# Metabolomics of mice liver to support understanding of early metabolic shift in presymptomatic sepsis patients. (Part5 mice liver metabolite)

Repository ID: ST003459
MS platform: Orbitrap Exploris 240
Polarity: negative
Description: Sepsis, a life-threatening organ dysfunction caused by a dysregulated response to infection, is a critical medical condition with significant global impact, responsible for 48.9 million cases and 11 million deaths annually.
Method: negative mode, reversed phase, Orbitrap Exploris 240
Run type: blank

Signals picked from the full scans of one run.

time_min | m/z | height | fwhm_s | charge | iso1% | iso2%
2.50 | 157.872 | 1.2e5 | 27 | - | - | -
2.53 | 100.934 | 1.2e6 | 3 | - | - | -
2.53 | 129.936 | 6.9e5 | 3 | - | - | -
2.53 | 116.929 | 3.8e5 | 20 | - | - | -
2.53 | 144.923 | 3.2e5 | 3 | - | - | -
2.53 | 119.907 | 2.5e5 | 3 | - | - | -
2.53 | 101.934 | 1.4e5 | 3 | - | - | -
2.57 | 145.931 | 1.7e6 | 12 | - | - | -
2.60 | 100.934 | 5.3e5 | 6 | - | - | -
2.70 | 137.899 | 6.1e5 | 71 | - | - | -
2.74 | 133.907 | 1.3e5 | 9 | - | - | -
2.76 | 125.873 | 1.9e6 | 24 | - | - | -
2.76 | 127.870 | 1.2e6 | 24 | - | - | -
2.76 | 123.902 | 1.7e5 | 11 | - | - | -
2.76 | 265.890 | 1.2e5 | 156 | - | - | -
2.78 | 100.934 | 1.5e6 | 3 | - | - | -
2.78 | 129.936 | 6.6e5 | 5 | - | - | -
2.78 | 144.923 | 3.7e5 | 4 | - | - | -
2.78 | 119.908 | 2.4e5 | 3 | - | - | -
2.78 | 101.934 | 1.5e5 | 3 | - | - | -
2.78 | 115.921 | 1.2e5 | 3 | - | - | -
2.78 | 134.895 | 1.2e5 | 4 | - | - | -
2.82 | 145.931 | 1.6e6 | 4 | - | - | -
2.83 | 132.868 | 2.1e5 | 11 | - | - | -
2.83 | 134.865 | 1.7e5 | 11 | - | - | -
2.87 | 123.902 | 1.8e5 | 9 | - | - | -
2.88 | 125.873 | 1.8e6 | 7 | - | - | -
2.88 | 145.931 | 1.6e6 | 3 | - | - | -
2.94 | 102.949 | 2.3e5 | 5 | - | - | -
2.95 | 145.931 | 1.6e6 | 7 | - | - | -
2.98 | 125.873 | 1.8e6 | 7 | - | - | -
2.98 | 127.870 | 1.2e6 | 14 | - | - | -
3.16 | 116.929 | 2.8e5 | 24 | - | - | -
3.17 | 127.870 | 1.1e6 | 32 | - | - | -
3.23 | 145.931 | 1.6e6 | 7 | - | - | -
3.26 | 102.949 | 2.8e5 | 22 | - | - | -
3.28 | 123.902 | 1.8e5 | 25 | - | - | -
3.45 | 100.934 | 1.1e6 | 3 | - | - | -
3.45 | 129.936 | 5.6e5 | 8 | - | - | -
3.45 | 116.929 | 3.3e5 | 61 | - | - | -
3.45 | 144.923 | 2.7e5 | 3 | 1 | 6 | -
3.45 | 173.926 | 2.5e5 | 8 | - | - | -
3.45 | 85.947 | 1.9e5 | 3 | - | - | -
3.45 | 119.908 | 1.9e5 | 3 | - | - | -
3.52 | 133.907 | 1.2e5 | 7 | - | - | -
3.53 | 145.931 | 1.8e6 | 17 | - | - | -
3.53 | 102.949 | 3.4e5 | 13 | - | - | -
3.53 | 656.715 | 1.3e5 | 111 | - | - | -
3.55 | 68.996 | 3.6e5 | 62 | - | - | -
3.55 | 132.868 | 2.5e5 | 14 | - | - | -
3.55 | 134.865 | 1.9e5 | 14 | - | - | -
3.55 | 157.872 | 1.3e5 | 9 | - | - | -
3.57 | 155.874 | 1.8e5 | 15 | - | - | -
3.61 | 100.934 | 9.2e5 | 3 | - | - | -
3.61 | 144.923 | 2.4e5 | 3 | - | - | -
3.61 | 85.947 | 1.7e5 | 3 | - | - | -
3.61 | 119.907 | 1.5e5 | 3 | - | - | -
3.63 | 145.931 | 1.7e6 | 6 | - | - | -
3.78 | 145.931 | 1.8e6 | 14 | - | - | -
3.78 | 132.868 | 2.5e5 | 5 | - | - | -
3.78 | 134.865 | 2.1e5 | 5 | - | - | -
3.80 | 133.907 | 1.3e5 | 23 | - | - | -
3.81 | 123.902 | 1.8e5 | 15 | - | - | -
3.82 | 127.870 | 1.1e6 | 20 | - | - | -
3.86 | 155.874 | 1.6e5 | 18 | - | - | -
3.91 | 123.902 | 1.9e5 | 7 | - | - | -
3.92 | 125.873 | 1.7e6 | 7 | - | - | -
3.92 | 127.870 | 1.0e6 | 7 | - | - | -
3.97 | 133.907 | 1.3e5 | 6 | - | - | -
3.98 | 145.931 | 2.0e6 | 7 | - | - | -
4.02 | 145.931 | 2.6e6 | 11 | - | - | -
4.02 | 275.044 | 3.0e5 | 4 | - | - | -
4.02 | 353.060 | 2.3e5 | 5 | 1 | 11 | -
4.02 | 331.078 | 1.7e5 | 4 | 1 | 11 | -
4.02 | 241.083 | 1.5e5 | 4 | - | - | -
4.02 | 494.218 | 1.4e5 | 4 | 1 | 20 | -
4.02 | 444.011 | 1.4e5 | 5 | 1 | 25 | -
4.02 | 399.066 | 1.4e5 | 5 | 1 | 14 | -
4.03 | 285.073 | 1.2e6 | 4 | - | - | -
4.03 | 68.996 | 5.6e5 | 10 | - | - | -
4.03 | 380.224 | 4.8e5 | 4 | 1 | 16 | -
4.03 | 426.230 | 2.7e5 | 4 | 1 | 15 | -
4.03 | 286.081 | 2.1e5 | 5 | - | - | -
4.03 | 284.066 | 1.6e5 | 4 | - | - | -
4.03 | 379.218 | 1.5e5 | 3 | - | - | -
4.03 | 126.881 | 1.3e5 | 7 | - | - | -
4.05 | 132.868 | 3.6e5 | 10 | - | - | -
4.05 | 134.865 | 3.1e5 | 10 | - | - | -
4.05 | 162.839 | 2.0e5 | 8 | - | - | -
4.05 | 160.842 | 1.9e5 | 7 | - | - | -
4.05 | 136.863 | 1.3e5 | 13 | - | - | -
4.14 | 215.869 | 2.1e6 | 88 | - | - | -
4.14 | 125.873 | 1.7e6 | 12 | - | - | -
4.14 | 127.870 | 1.1e6 | 12 | 1 | 3 | -
4.14 | 137.899 | 6.7e5 | 38 | 1 | 1 | -
4.14 | 100.934 | 3.4e5 | 3 | - | - | -
4.14 | 123.902 | 2.0e5 | 13 | - | - | -
4.14 | 144.923 | 1.2e5 | 5 | 1 | 11 | -
4.19 | 307.856 | 1.8e5 | 89 | - | - | -
4.19 | 511.793 | 1.6e5 | 36 | 1 | 22 | 6
4.19 | 656.715 | 1.5e5 | 21 | - | - | -
4.21 | 137.899 | 7.2e5 | 3 | - | - | -
4.21 | 143.935 | 1.6e5 | 155 | - | - | -
4.21 | 133.907 | 1.5e5 | 12 | - | - | -
4.22 | 293.885 | 1.6e5 | 46 | - | - | -
4.24 | 89.024 | 3.3e5 | 161 | - | - | -
4.27 | 137.899 | 6.1e5 | 68 | - | - | -
4.30 | 134.865 | 3.1e5 | 10 | - | - | -
4.31 | 68.996 | 5.1e5 | 26 | - | - | -
4.31 | 132.868 | 3.9e5 | 10 | - | - | -
4.40 | 116.928 | 1.9e5 | 28 | - | - | -
4.41 | 125.873 | 1.7e6 | 76 | - | - | -
4.41 | 127.870 | 1.1e6 | 76 | - | - | -
4.41 | 100.934 | 1.9e5 | 10 | - | - | -
4.62 | 102.949 | 3.2e5 | 14 | - | - | -
4.69 | 100.934 | 2.3e5 | 17 | - | - | -
4.80 | 129.936 | 2.1e5 | 14 | - | - | -
5.06 | 100.934 | 3.2e5 | 4 | - | - | -
5.06 | 209.834 | 2.6e5 | 69 | - | - | -
5.06 | 129.936 | 2.3e5 | 24 | - | - | -
5.07 | 197.808 | 1.6e5 | 50 | - | - | -
5.09 | 221.842 | 1.7e5 | 74 | - | - | -
5.25 | 68.996 | 5.8e5 | 42 | - | - | -
5.25 | 102.949 | 3.2e5 | 3 | - | - | -
5.37 | 167.928 | 1.7e5 | 46 | - | - | -
5.40 | 205.840 | 7.7e5 | 69 | - | - | -
5.40 | 207.837 | 7.4e5 | 69 | - | - | -
5.40 | 163.847 | 3.1e5 | 72 | - | - | -
5.40 | 161.850 | 3.0e5 | 69 | - | - | -
5.40 | 116.929 | 1.8e5 | 41 | - | - | -
5.40 | 148.879 | 1.4e5 | 88 | - | - | -
5.40 | 195.811 | 1.2e5 | 45 | - | - | -
5.42 | 219.845 | 2.7e5 | 74 | - | - | -
5.45 | 100.934 | 7.3e5 | 3 | - | - | -
5.45 | 137.899 | 5.4e5 | 9 | 1 | 2 | -
5.45 | 129.936 | 4.2e5 | 3 | - | - | -
5.45 | 144.923 | 2.3e5 | 14 | - | - | -
5.45 | 173.926 | 1.5e5 | 16 | - | - | -
5.45 | 119.908 | 1.5e5 | 8 | - | - | -
5.45 | 201.889 | 1.4e5 | 40 | - | - | -
5.45 | 133.907 | 1.2e5 | 19 | - | - | -
5.47 | 326.830 | 1.8e5 | 26 | - | - | -
5.48 | 211.918 | 3.1e5 | 42 | - | - | -
5.48 | 229.874 | 2.6e5 | 78 | - | - | -
5.50 | 102.949 | 3.7e5 | 24 | - | - | -
5.50 | 330.022 | 1.7e5 | 4 | - | - | -
5.50 | 431.038 | 1.5e5 | 4 | - | - | -
5.52 | 317.044 | 2.9e6 | 4 | - | - | -
5.52 | 187.942 | 1.2e6 | 4 | - | - | -
5.52 | 273.055 | 7.3e5 | 3 | 1 | 9 | -
5.52 | 307.016 | 6.2e5 | 4 | - | - | -
5.52 | 315.049 | 1.9e5 | 3 | - | - | -
5.52 | 309.013 | 1.9e5 | 4 | - | - | -
5.52 | 548.133 | 1.7e5 | 3 | - | - | -
5.52 | 638.917 | 1.3e5 | 4 | - | - | -
5.52 | 375.003 | 1.3e5 | 5 | - | - | -
5.53 | 444.168 | 6.6e6 | 3 | 1 | 28 | 5
5.53 | 490.174 | 3.8e6 | 3 | 1 | 22 | 5
5.53 | 172.122 | 2.0e6 | 3 | 1 | 9 | -
5.53 | 617.298 | 1.9e6 | 3 | 1 | 30 | -
5.53 | 231.932 | 1.5e6 | 4 | - | - | -
5.53 | 68.996 | 1.4e6 | 6 | - | - | -
5.53 | 318.053 | 1.4e6 | 3 | 1 | 11 | 5
5.53 | 308.024 | 1.1e6 | 3 | 1 | 9 | 27
5.53 | 558.161 | 9.3e5 | 3 | 1 | 24 | 5
5.53 | 434.139 | 7.9e5 | 3 | 1 | 46 | 28
5.53 | 443.162 | 7.3e5 | 3 | - | - | -
5.53 | 400.178 | 6.5e5 | 3 | 1 | 17 | -
5.53 | 571.292 | 6.4e5 | 3 | - | - | -
5.53 | 297.995 | 6.1e5 | 3 | - | - | -
5.53 | 475.983 | 5.4e5 | 3 | 1 | 25 | -
5.53 | 461.220 | 4.5e5 | 3 | - | - | -
5.53 | 299.992 | 4.2e5 | 3 | 1 | 11 | 11
5.53 | 512.156 | 4.2e5 | 3 | - | - | -
5.53 | 442.173 | 3.9e5 | 3 | - | - | -
5.53 | 489.167 | 3.7e5 | 3 | - | - | -
5.53 | 685.285 | 3.2e5 | 3 | - | - | -
5.53 | 363.050 | 3.1e5 | 3 | 1 | 17 | -
5.53 | 607.269 | 2.6e5 | 3 | - | - | -
5.53 | 513.162 | 2.6e5 | 3 | - | - | -
5.53 | 326.060 | 2.4e5 | 3 | - | - | -
5.53 | 263.026 | 2.3e5 | 3 | - | - | -
5.53 | 488.179 | 2.2e5 | 3 | - | - | -
5.53 | 321.001 | 2.0e5 | 3 | - | - | -
5.53 | 359.055 | 1.9e5 | 3 | - | - | -
5.53 | 376.011 | 1.8e5 | 3 | - | - | -
5.53 | 386.040 | 1.7e5 | 3 | - | - | -
5.53 | 457.146 | 1.7e5 | 3 | 1 | 40 | -
5.53 | 463.983 | 1.7e5 | 4 | - | - | -
5.53 | 232.932 | 1.6e5 | 4 | - | - | -
5.53 | 331.030 | 1.5e5 | 3 | - | - | -
5.53 | 390.150 | 1.4e5 | 3 | - | - | -
5.53 | 480.145 | 1.4e5 | 3 | - | - | -
5.53 | 154.089 | 1.3e5 | 3 | - | - | -
5.53 | 437.143 | 1.3e5 | 3 | - | - | -
5.53 | 335.043 | 1.3e5 | 3 | - | - | -
5.53 | 591.106 | 1.3e5 | 3 | - | - | -
5.53 | 171.116 | 1.2e5 | 3 | - | - | -
5.53 | 305.989 | 1.2e5 | 3 | - | - | -
5.54 | 385.032 | 2.9e5 | 5 | - | - | -
5.54 | 296.987 | 2.2e5 | 4 | - | - | -
5.54 | 316.038 | 2.0e5 | 3 | - | - | -
5.54 | 298.984 | 1.5e5 | 4 | - | - | -
5.55 | 160.842 | 5.6e5 | 7 | - | - | -
5.55 | 126.881 | 3.3e5 | 10 | - | - | -
5.55 | 128.878 | 2.1e5 | 8 | - | - | -
5.55 | 164.836 | 1.7e5 | 7 | - | - | -
5.55 | 256.955 | 1.2e5 | 7 | - | - | -
5.56 | 162.839 | 5.1e5 | 9 | - | - | -
5.56 | 170.833 | 1.7e5 | 82 | - | - | -
5.62 | 100.934 | 4.6e5 | 5 | - | - | -
5.64 | 125.873 | 1.7e6 | 39 | 1 | 3 | 63
5.64 | 217.866 | 1.1e6 | 85 | 1 | 2 | -
5.64 | 197.902 | 2.5e5 | 50 | - | - | -
5.64 | 197.808 | 1.5e5 | 69 | - | - | -
5.66 | 163.847 | 2.9e5 | 78 | - | - | -
5.66 | 187.873 | 1.3e5 | 57 | - | - | -
5.73 | 195.811 | 1.3e5 | 57 | - | - | -
5.77 | 219.863 | 1.9e5 | 84 | - | - | -
5.79 | 225.897 | 1.8e6 | 105 | - | - | -
5.79 | 227.894 | 5.6e5 | 106 | 1 | 4 | -
5.85 | 68.996 | 6.3e5 | 13 | - | - | -
5.85 | 102.949 | 3.3e5 | 10 | - | - | -
5.92 | 68.996 | 7.1e5 | 4 | - | - | -
5.92 | 229.874 | 2.7e5 | 87 | - | - | -
5.94 | 100.934 | 7.8e5 | 4 | - | - | -
5.94 | 209.834 | 2.4e5 | 81 | - | - | -
6.05 | 221.842 | 1.9e5 | 83 | - | - | -
6.06 | 219.845 | 2.8e5 | 81 | - | - | -
6.12 | 239.903 | 1.7e5 | 187 | - | - | -
6.13 | 102.949 | 3.2e5 | 11 | - | - | -
6.19 | 155.874 | 3.1e5 | 107 | - | - | -
6.20 | 68.996 | 8.1e5 | 15 | - | - | -
6.21 | 157.872 | 1.9e5 | 109 | - | - | -
6.22 | 126.881 | 2.5e5 | 25 | - | - | -
6.26 | 125.873 | 1.6e6 | 6 | - | - | -
6.30 | 301.914 | 1.4e5 | 4 | - | - | -
6.34 | 129.867 | 1.8e5 | 85 | - | - | -
6.40 | 68.996 | 7.9e5 | 7 | - | - | -
6.45 | 215.869 | 1.8e6 | 85 | - | - | -
6.45 | 125.873 | 1.7e6 | 30 | - | - | -
6.45 | 100.934 | 1.1e6 | 3 | - | - | -
6.45 | 127.870 | 1.1e6 | 33 | - | - | -
6.45 | 205.840 | 8.0e5 | 79 | - | - | -
6.45 | 207.837 | 7.3e5 | 79 | - | - | -
6.45 | 161.850 | 3.3e5 | 78 | - | - | -
6.45 | 119.908 | 2.7e5 | 3 | - | - | -
6.45 | 228.846 | 1.8e5 | 83 | - | - | -
6.45 | 123.902 | 1.6e5 | 117 | - | - | -
6.45 | 279.906 | 1.4e5 | 7 | - | - | -
6.45 | 230.843 | 1.3e5 | 68 | - | - | -
6.48 | 187.861 | 1.7e5 | 83 | - | - | -
6.52 | 189.858 | 1.2e5 | 78 | - | - | -
6.63 | 203.886 | 1.6e5 | 83 | - | - | -
6.65 | 68.996 | 8.7e5 | 15 | - | - | -
6.75 | 68.996 | 9.3e5 | 7 | - | - | -
6.77 | 127.870 | 9.6e5 | 14 | - | - | -
6.77 | 100.934 | 9.3e5 | 19 | - | - | -
6.77 | 201.889 | 2.9e5 | 77 | - | - | -
6.77 | 238.875 | 2.3e5 | 103 | - | - | -
6.77 | 148.879 | 2.2e5 | 82 | - | - | -
6.77 | 157.899 | 1.4e5 | 87 | - | - | -
6.78 | 137.899 | 5.5e5 | 107 | - | - | -
6.82 | 125.873 | 1.5e6 | 12 | - | - | -
6.82 | 224.895 | 2.2e5 | 67 | - | - | -
6.83 | 233.861 | 1.4e5 | 65 | - | - | -
6.84 | 186.114 | 3.7e5 | 3 | - | - | -
6.87 | 170.871 | 3.4e5 | 87 | - | - | -
6.87 | 183.848 | 3.0e5 | 49 | - | - | -
6.88 | 172.868 | 2.3e5 | 83 | - | - | -
6.91 | 243.890 | 1.8e5 | 69 | - | - | -
6.91 | 289.141 | 1.2e5 | 3 | - | - | -
6.94 | 126.881 | 2.8e5 | 53 | - | - | -
6.95 | 185.845 | 1.9e5 | 49 | - | - | -
6.97 | 68.996 | 1.2e6 | 12 | - | - | -
7.02 | 100.934 | 8.4e5 | 5 | - | - | -
7.02 | 173.082 | 3.1e5 | 3 | - | - | -
7.03 | 244.985 | 2.2e5 | 4 | - | - | -
7.12 | 234.924 | 1.8e5 | 49 | - | - | -
7.12 | 248.904 | 1.3e5 | 108 | - | - | -
7.16 | 193.877 | 2.2e5 | 53 | - | - | -
7.17 | 149.887 | 2.0e5 | 34 | - | - | -
7.17 | 153.900 | 1.3e5 | 84 | - | - | -
7.18 | 239.093 | 1.3e5 | 3 | - | - | -
7.19 | 213.915 | 2.1e5 | 77 | - | - | -
7.24 | 138.020 | 8.8e5 | 4 | 1 | 7 | -
7.24 | 298.943 | 5.6e5 | 3 | - | - | -
7.24 | 248.887 | 1.4e5 | 55 | - | - | -
7.25 | 183.005 | 1.3e5 | 3 | - | - | -
7.25 | 197.963 | 1.2e5 | 110 | - | - | -
7.25 | 211.098 | 1.2e5 | 4 | - | - | -
7.27 | 100.934 | 1.4e6 | 14 | - | - | -
7.27 | 299.934 | 1.7e5 | 3 | - | - | -
7.28 | 309.963 | 2.2e5 | 3 | - | - | -
7.28 | 332.020 | 1.2e5 | 3 | - | - | -
7.29 | 187.098 | 2.1e6 | 3 | 1 | 10 | -
7.29 | 339.956 | 1.5e5 | 3 | - | - | -
7.30 | 68.996 | 1.4e6 | 27 | - | - | -
7.33 | 171.103 | 7.1e5 | 3 | 1 | 10 | -
7.33 | 348.051 | 1.9e5 | 3 | - | - | -
7.33 | 338.023 | 1.5e5 | 3 | - | - | -
7.37 | 214.145 | 2.0e5 | 3 | - | - | -
7.38 | 412.207 | 1.5e6 | 3 | 1 | 17 | 2
7.38 | 361.209 | 1.0e6 | 3 | 1 | 18 | -
7.38 | 344.219 | 9.3e5 | 3 | 1 | 16 | -
7.38 | 298.214 | 5.6e5 | 3 | 1 | 15 | -
7.38 | 334.190 | 5.5e5 | 3 | 1 | 17 | 30
7.38 | 253.192 | 3.8e5 | 3 | 1 | 15 | -
7.38 | 357.196 | 1.4e5 | 3 | - | - | -
7.39 | 236.096 | 2.7e5 | 3 | - | - | -
7.40 | 223.028 | 2.1e5 | 3 | - | - | -
7.41 | 287.198 | 2.4e5 | 3 | - | - | -
7.44 | 309.101 | 3.4e5 | 3 | 1 | 14 | -
7.47 | 299.027 | 2.4e5 | 3 | - | - | -
7.49 | 165.979 | 1.7e5 | 3 | - | - | -
7.50 | 201.113 | 3.5e5 | 3 | - | - | -
7.56 | 228.160 | 2.4e5 | 3 | - | - | -
7.59 | 68.996 | 1.5e6 | 15 | 1 | 1 | -
7.59 | 250.976 | 2.9e5 | 3 | - | - | -
7.59 | 134.987 | 1.6e5 | 3 | - | - | -
7.63 | 309.102 | 3.2e5 | 3 | - | - | -
7.68 | 215.129 | 3.7e5 | 3 | - | - | -
7.68 | 299.198 | 3.0e5 | 3 | - | - | -
7.68 | 431.229 | 1.6e5 | 3 | 1 | 28 | -
7.71 | 248.960 | 2.7e5 | 151 | - | - | -
7.72 | 242.176 | 2.0e6 | 3 | 1 | 14 | -
7.72 | 68.996 | 1.5e6 | 4 | - | - | -
7.72 | 145.931 | 1.4e6 | 57 | - | - | -
7.72 | 387.099 | 2.1e5 | 3 | - | - | -
7.72 | 199.134 | 1.5e5 | 3 | - | - | -
7.74 | 413.975 | 3.3e5 | 3 | 1 | 20 | -
7.74 | 297.047 | 1.3e5 | 3 | - | - | -
7.75 | 281.027 | 1.3e5 | 3 | - | - | -
7.76 | 100.934 | 1.7e6 | 3 | - | - | -
7.82 | 383.982 | 1.4e6 | 3 | 1 | 19 | 12
7.82 | 373.953 | 5.4e5 | 3 | 1 | 19 | 42
7.83 | 100.934 | 9.9e5 | 11 | - | - | -
7.90 | 394.890 | 4.2e5 | 88 | - | - | -
7.91 | 68.996 | 1.4e6 | 25 | - | - | -
7.94 | 100.934 | 1.7e6 | 12 | - | - | -
7.97 | 293.176 | 9.2e6 | 3 | 1 | 19 | 2
7.97 | 428.070 | 2.3e6 | 3 | 1 | 22 | 31
7.97 | 438.098 | 1.9e6 | 3 | 1 | 26 | -
7.97 | 418.041 | 1.1e6 | 3 | 1 | 20 | 55
7.97 | 407.169 | 9.4e5 | 3 | 1 | 23 | -
7.97 | 236.105 | 7.8e5 | 3 | - | - | -
7.97 | 451.076 | 5.1e5 | 3 | - | - | -
7.97 | 221.155 | 4.3e5 | 3 | - | - | -
7.97 | 441.047 | 4.0e5 | 3 | 1 | 29 | 34
7.97 | 361.163 | 2.6e5 | 3 | 1 | 24 | -
7.97 | 393.101 | 1.9e5 | 3 | - | - | -
7.97 | 424.119 | 1.7e5 | 3 | - | - | -
7.97 | 409.145 | 1.7e5 | 3 | - | - | -
7.97 | 426.074 | 1.4e5 | 3 | - | - | -
7.97 | 506.086 | 1.3e5 | 3 | - | - | -
7.98 | 436.103 | 1.3e5 | 3 | - | - | -
7.98 | 414.090 | 1.2e5 | 3 | - | - | -
8.01 | 207.139 | 9.4e5 | 3 | 1 | 12 | -
8.02 | 239.129 | 3.0e5 | 3 | - | - | -
8.03 | 331.249 | 2.7e5 | 3 | - | - | -
8.05 | 243.160 | 1.4e5 | 3 | - | - | -
8.11 | 380.015 | 3.5e5 | 3 | 1 | 15 | -
8.11 | 390.044 | 3.4e5 | 3 | - | - | -
8.11 | 334.010 | 1.8e5 | 3 | - | - | -
8.11 | 344.038 | 1.7e5 | 3 | - | - | -
8.18 | 100.934 | 1.6e6 | 19 | - | - | -
8.18 | 125.873 | 1.3e6 | 32 | - | - | -
8.24 | 194.082 | 3.0e5 | 3 | - | - | -
8.28 | 458.001 | 1.0e6 | 3 | 1 | 30 | 16
8.28 | 447.972 | 3.4e5 | 3 | 1 | 36 | 50
8.36 | 145.931 | 2.0e6 | 41 | - | - | -
8.37 | 68.996 | 1.4e6 | 22 | - | - | -
8.41 | 343.260 | 2.7e5 | 3 | - | - | -
8.44 | 100.934 | 1.7e6 | 18 | - | - | -
8.44 | 201.889 | 4.5e5 | 64 | - | - | -
8.44 | 205.840 | 2.8e5 | 49 | - | - | -
8.44 | 328.213 | 1.7e5 | 3 | - | - | -
8.45 | 227.894 | 7.2e5 | 65 | - | - | -
8.45 | 279.905 | 2.2e5 | 48 | - | - | -
8.45 | 123.902 | 2.1e5 | 66 | - | - | -
8.46 | 248.904 | 3.0e5 | 64 | - | - | -
8.46 | 169.925 | 2.4e5 | 63 | - | - | -
8.48 | 239.067 | 3.9e5 | 3 | - | - | -
8.50 | 243.890 | 1.9e5 | 69 | - | - | -
8.50 | 228.846 | 1.7e5 | 47 | - | - | -
8.50 | 150.877 | 1.4e5 | 49 | - | - | -
8.50 | 240.872 | 1.3e5 | 49 | - | - | -
8.51 | 265.148 | 3.8e6 | 3 | 1 | 13 | 4
8.51 | 125.873 | 1.5e6 | 33 | - | - | -
8.51 | 127.870 | 9.5e5 | 63 | - | - | -
8.51 | 213.915 | 4.5e5 | 64 | - | - | -
8.51 | 207.837 | 3.2e5 | 49 | - | - | -
8.51 | 289.934 | 2.3e5 | 64 | - | - | -
8.51 | 142.914 | 2.1e5 | 60 | - | - | -
8.51 | 333.135 | 2.0e5 | 3 | - | - | -
8.51 | 252.916 | 1.7e5 | 64 | - | - | -
8.51 | 238.937 | 1.4e5 | 45 | - | - | -
8.51 | 350.125 | 1.4e5 | 3 | - | - | -
8.51 | 303.913 | 1.4e5 | 57 | - | - | -
8.56 | 167.928 | 6.7e5 | 66 | - | - | -
